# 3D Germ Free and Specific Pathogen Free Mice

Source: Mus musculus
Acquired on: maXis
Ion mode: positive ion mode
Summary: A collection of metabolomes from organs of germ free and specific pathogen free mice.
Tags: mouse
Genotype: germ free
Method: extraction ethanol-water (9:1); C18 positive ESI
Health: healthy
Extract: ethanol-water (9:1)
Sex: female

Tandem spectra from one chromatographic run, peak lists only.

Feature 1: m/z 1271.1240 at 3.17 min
strong (>30%): 350.1160 351.1218
medium (5-30%): 72.9857 106.0733 151.9600 160.0475 164.0533 173.9229 174.0579 184.0538 192.0509 194.0505 261.0995 263.2334 271.7705 308.8095 347.1170 349.9708 352.1132 372.0922 372.1513 461.0485 550.7423 922.0098 922.9929 938.0205 1012.1778 1214.4005

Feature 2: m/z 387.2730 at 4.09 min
strong (>30%): 205.1331
medium (5-30%): 107.8679 140.0049 147.0627 153.0399 178.1213 183.1058 184.9529 186.9125 187.0837 190.9671 195.0735 197.1306 204.8716 204.9398 206.1539 216.9632 217.0363 231.2174 247.0893 262.8786 290.1398 301.0999 306.8145 325.3162 332.9614 343.1213 363.2320

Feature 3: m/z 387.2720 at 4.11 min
strong (>30%): 205.1326
medium (5-30%): 82.0408 102.0989 145.0329 150.0863 162.0481 169.9482 178.1242 179.1258 179.9456 188.0719 196.1342 201.0148 206.1388 207.1225 207.1408 217.0773 226.8914 236.9592 258.1017 259.0094 301.8689 327.2012
weak (<5%): 180.8747 208.2426 306.1464 334.2576 361.2911

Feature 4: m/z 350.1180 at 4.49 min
strong (>30%): 114.0438 160.0464
medium (5-30%): 106.0745 115.0294 115.0455 117.8812 119.0690 132.0883 134.0694 142.0395 145.0831 161.0523 162.0415 172.1186 176.0130 189.0845 195.0040 199.0468 201.0666 217.0421 222.0845 235.0901 255.0417 255.1116 259.0700 260.7621 267.1564 290.0956

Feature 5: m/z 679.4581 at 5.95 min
strong (>30%): 679.4592
medium (5-30%): 152.0139 176.0739 209.1185 267.1665 282.0975 284.1512 296.9376 313.0157 339.2187 355.1628 361.2348 383.2268 390.0944 400.8543 424.2738 473.2372 495.2958 503.8752 507.5452 508.9883 511.3005 526.1817 582.1296 601.0089 619.2839 621.1552 664.0977

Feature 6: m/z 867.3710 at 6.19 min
strong (>30%): 453.1675 454.1724
medium (5-30%): 437.1893 455.1635 456.1753
weak (<5%): 138.8831 163.0772 193.0109 282.8928 332.0412 349.1089 371.0327 395.8713 402.4440 417.9147 450.2629 450.6806 451.2716 453.9670 454.2286 456.1195 456.4847 470.1592 534.1688 546.6685 605.0363 693.9896 817.8495

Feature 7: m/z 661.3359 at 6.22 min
strong (>30%): 135.0857 209.1203 210.1221 325.1818 437.1892 493.2578
medium (5-30%): 107.0552 133.0702 142.0515 173.1034 191.1075 195.1208 209.1523 255.0420 259.1695 305.1492 323.2224 326.1761 338.2125 375.2485 410.0641 438.1954 439.1905 494.2605 506.6095 564.1886 611.2958 621.1747

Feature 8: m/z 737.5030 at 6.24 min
strong (>30%): 437.1880 737.5044
medium (5-30%): 143.1171 166.9864 175.1334 229.2268 308.8548 411.3126 425.0230 437.2773 438.1983 513.1535 514.5413 533.3184 549.3341 567.1478 574.1186 574.9619 577.7155 627.0242 641.3007 642.2665 682.9885 696.1006 699.2614 717.5032 718.2862 733.6844

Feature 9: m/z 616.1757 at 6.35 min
strong (>30%): 557.1600 616.1738
medium (5-30%): 213.1069 284.9456 405.8963 470.9520 493.1389 493.2978 521.0912 535.9798 543.1866 555.1572 556.1739 557.2596 557.5037 558.1642 559.1680 607.6886 614.1821
weak (<5%): 163.9081 189.0765 340.1086 396.1082 454.7530 459.9009 544.1414 557.5412 598.1693

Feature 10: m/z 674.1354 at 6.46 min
strong (>30%): 616.1760 617.1780 618.1799
medium (5-30%): 131.0078 136.8572 156.0795 182.9069 319.1577 333.2556 361.2726 391.0961 393.0287 411.0349 419.3299 430.9451 521.1431 522.1342 557.1537 558.1473 594.1661 595.1697 611.1732 612.1735 614.1818 615.1879 626.1989 656.1664 657.1697

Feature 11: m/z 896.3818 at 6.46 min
strong (>30%): 616.1767 617.1825 618.1851
medium (5-30%): 86.1046 183.0709 239.1246 309.9355 387.2531 390.2946 473.0858 570.9229 614.1784 615.2687 616.2750 619.2443 620.1746 635.2222 644.0124 654.2630 656.1630 663.2988 678.1405 684.0338 702.1246 768.9518 770.5070 780.1879 783.3114

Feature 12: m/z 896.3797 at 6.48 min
strong (>30%): 616.1744 617.1780
medium (5-30%): 112.0550 155.0283 179.0881 221.0845 273.0828 297.6812 326.2061 382.1727 409.0944 423.3119 495.2202 507.2449 614.1792 615.3127 618.1755 638.2841 658.1734 673.1385 683.0043 748.0225 756.9215 780.0875 796.0526 798.9716 803.4955 861.5126

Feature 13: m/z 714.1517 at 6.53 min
strong (>30%): 616.1746
medium (5-30%): 115.0776 314.2827 325.1513 399.1920 417.2520 437.1609 473.3362 495.1626 505.0355 530.9249 552.9929 554.8080 590.7505 594.2052 598.4478 617.1792 617.4840 618.1671 622.5227 634.1924 635.0438 638.3090 640.3396 668.9930 672.0815 672.1227 690.1399

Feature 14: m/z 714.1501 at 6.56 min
strong (>30%): 616.1730
medium (5-30%): 147.0603 184.0726 226.1315 241.1358 266.0238 280.9566 304.1914 307.2255 316.0613 323.1579 326.0839 327.2084 409.2672 438.9374 452.0187 522.2762 529.8491 558.1703 581.0169 614.1785 615.1902 617.1773 617.2617 618.1805 632.2217 688.0861 696.1321

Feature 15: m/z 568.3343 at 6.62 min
strong (>30%): 104.1144 184.0766
medium (5-30%): 87.0643 118.0820 121.0705 125.0063 125.0681 135.0840 167.9792 181.0912 185.0798 234.1220 235.1359 246.9299 258.1052 277.1809 282.1806 284.1005 336.1571 341.0292 341.7307 374.1476 420.9917 507.2485 509.2611 527.2393 550.3174 568.3310

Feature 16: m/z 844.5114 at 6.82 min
strong (>30%): 518.3206 519.3208
medium (5-30%): 104.1144 105.1133 117.0928 175.1440 202.0110 232.0918 233.1772 312.7869 336.0153 351.1804 391.0959 393.2650 458.9509 460.2505 520.3264 540.3931 546.2684 547.0212 564.2499 578.2939 587.4025 592.2349 679.1448 728.1548 770.3853 789.0128

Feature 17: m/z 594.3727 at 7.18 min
strong (>30%): 184.0745
medium (5-30%): 86.1028 125.0049 164.9356 171.0645 186.0767 217.0982 229.0978 239.0818 275.1335 290.1910 305.1982 306.1539 325.0874 337.1061 359.0132 367.7930 371.2971 386.2058 401.2248 403.3419 412.9315 414.3708 435.3017 439.3047 497.1870 557.2840 594.3697

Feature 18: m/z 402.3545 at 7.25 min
strong (>30%): 283.2637
medium (5-30%): 80.9553 85.0364 118.0109 128.9938 152.1561 184.0782 187.1083 196.9800 203.1852 221.0403 222.1588 254.0874 255.0865 268.0086 283.3040 284.2695 285.2579 297.2939 318.2031 325.2017 341.1728 342.1879 359.1748 360.1927 365.2030 366.2123 368.2388

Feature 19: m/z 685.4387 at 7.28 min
strong (>30%): 343.2242 365.1333 365.2058 366.2067
medium (5-30%): 97.0320 142.9554 166.7938 184.0700 209.0954 261.0384 267.0104 329.2143 341.1843 341.3085 345.2381 362.0397 363.2562 365.2746 366.1349 366.2408 367.1218 367.2143 385.2690 389.2347 400.9854 401.1764 562.7823 612.1862

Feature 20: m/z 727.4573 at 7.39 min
strong (>30%): 727.4562
medium (5-30%): 87.0551 162.0760 217.1389 257.1318 285.1168 290.2109 324.8826 334.0396 341.3011 343.1508 344.2306 346.2546 359.2086 371.1710 385.2722 387.0299 396.2191 425.1379 431.2626 451.3302 483.2000 506.3588 547.3607 583.3145 634.8035 644.4005 723.5222

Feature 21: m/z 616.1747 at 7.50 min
strong (>30%): 557.1565 616.1752
medium (5-30%): 168.0619 222.8883 260.9679 261.0899 291.2278 293.1680 301.1375 302.1496 307.2153 335.1348 335.2179 336.1320 336.1940 339.1710 345.2422 364.2521 364.9201 435.1188 487.2763 547.3469 557.2458 558.1757 558.2628 598.2537 602.8474 614.1682

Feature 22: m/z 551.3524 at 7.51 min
strong (>30%): 551.3537
medium (5-30%): 95.0569 147.0869 177.1702 184.1024 188.1071 199.1087 224.1334 232.1707 235.0298 241.1144 241.1576 244.1321 266.8871 275.1596 277.1812 277.2077 285.1505 349.2202 358.1772 368.7960 369.1663 405.2080 411.3412 447.7101 476.3513 489.2798 549.2973

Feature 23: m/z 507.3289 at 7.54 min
strong (>30%): 507.3270
medium (5-30%): 128.0512 139.0400 142.0634 158.0675 164.9278 225.0421 255.2009 279.1008 287.1445 314.0927 315.1928 325.0871 331.2302 336.3217 368.3267 371.2164 399.2084 409.2716 421.0331 424.2165 428.3082 451.2799 466.2578 488.3131 491.3972 504.3394 505.3532

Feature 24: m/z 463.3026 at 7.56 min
strong (>30%): 463.3017
medium (5-30%): 126.9806 156.0820 164.9326 171.9990 184.9882 207.0998 207.9761 213.0635 233.0954 238.0531 240.7812 246.8865 264.9553 266.8904 277.1250 333.2374 336.0884 337.1649 338.1651 340.3032 351.1620 359.1297 381.2719 393.2100 402.1607 418.3007 445.2992

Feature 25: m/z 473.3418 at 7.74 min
strong (>30%): 473.3429
medium (5-30%): 113.1053 144.9995 161.9874 164.9277 184.0727 193.0826 214.8923 229.0404 233.1499 250.2365 268.0606 277.0124 286.9423 287.9871 301.1414 303.7930 329.1567 343.2209 356.1748 357.2297 363.1602 379.9338 403.1737 424.1672 427.2802 447.1971 471.3189

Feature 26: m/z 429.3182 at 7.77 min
strong (>30%): 429.3176
medium (5-30%): 105.0441 109.1059 140.0779 145.0521 164.9303 175.1098 179.1440 186.1199 203.0237 208.2168 257.0331 257.2052 281.2500 317.0552 324.3268 325.3241 326.3605 327.0719 328.0649 328.2917 332.1278 343.2183 345.2382 367.2057 371.1563 383.1293 412.1437

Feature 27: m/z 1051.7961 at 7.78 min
strong (>30%): 537.3944 538.3940
medium (5-30%): 140.0732 143.0268 164.9226 184.0754 258.7409 284.8752 349.2906 400.8143 410.9420 533.2912 535.2072 536.1733 536.9883 539.3909 539.4301 539.4683 540.8323 559.1055 612.9908 647.2700 785.3208 813.5397 817.3827 835.6412 1020.2382 1034.6317

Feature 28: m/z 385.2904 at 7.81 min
strong (>30%): 385.2901
medium (5-30%): 81.0805 91.0651 93.0771 109.1080 111.0369 121.1100 135.0101 135.0863 141.1361 160.1257 163.1507 180.9790 186.0303 191.1512 228.0336 233.1559 241.1512 261.0737 271.2332 297.1669 324.3262 325.3275 326.1629 326.3209 341.2423 348.2956 349.2682

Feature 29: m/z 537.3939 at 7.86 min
strong (>30%): 537.3921
medium (5-30%): 96.9304 104.1153 140.9663 142.9557 146.8654 174.1591 184.0825 184.9829 185.1316 213.1217 223.0992 238.2189 264.2990 267.1310 281.1404 281.3004 284.2586 293.1717 301.0728 302.1153 321.2424 386.0925 418.2970 421.3022 424.8640 439.2006 501.3164

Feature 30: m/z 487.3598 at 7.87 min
strong (>30%): 487.3578
medium (5-30%): 107.9736 116.9231 125.9614 142.1322 164.9327 168.9445 185.1235 189.0658 238.0318 241.0745 257.0685 257.3235 272.1478 280.1447 287.2054 297.2462 298.8832 309.2048 310.2543 354.1261 399.2523 401.1611 427.2294 438.1805 443.2340 485.1690 485.3617
